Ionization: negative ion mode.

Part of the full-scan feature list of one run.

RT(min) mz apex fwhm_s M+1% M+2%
0.71 520.888 9.2e1 3 - -
0.71 763.813 7.5e1 3 - -
0.72 288.933 7.0e2 4 23 19
0.72 500.914 5.5e2 3 - -
0.72 402.914 5.4e2 4 37 37
0.72 516.892 5.3e2 4 48 57
0.72 502.915 4.0e2 3 48 30
0.72 174.954 3.8e2 5 - -
0.72 386.937 3.4e2 4 - -
0.72 501.916 3.3e2 3 - -
0.72 630.872 2.7e2 3 - -
0.72 532.870 2.7e2 3 39 39
0.72 632.872 2.1e2 3 - -
0.72 388.939 2.0e2 4 - -
0.72 631.875 1.9e2 3 - -
0.72 646.847 1.9e2 3 61 71
0.72 418.891 1.9e2 4 - -
0.72 304.913 1.6e2 4 - -
0.72 387.940 1.6e2 3 - -
0.72 760.829 1.6e2 3 - -
0.72 616.895 1.5e2 3 - -
0.72 762.825 1.5e2 3 - -
0.72 519.887 1.3e2 2 - -
0.72 745.849 1.2e2 3 - -
0.72 633.861 1.1e2 2 - -
0.72 748.847 1.0e2 2 - -
0.72 747.844 9.5e1 4 - -
0.72 617.891 9.4e1 2 - -
0.72 858.834 8.6e1 2 - -
0.72 890.785 8.6e1 3 - -
0.72 729.879 8.4e1 2 - -
0.72 974.809 8.2e1 3 77 -
0.72 1104.769 7.2e1 3 73 -
0.72 861.830 7.2e1 2 - -
0.72 778.803 7.0e1 2 - -
0.72 426.910 6.7e1 4 - -
0.73 114.986 3.5e2 6 - -
0.73 746.852 2.2e2 3 - -
0.73 614.894 1.4e2 4 - -
0.73 874.810 1.2e2 3 78 99
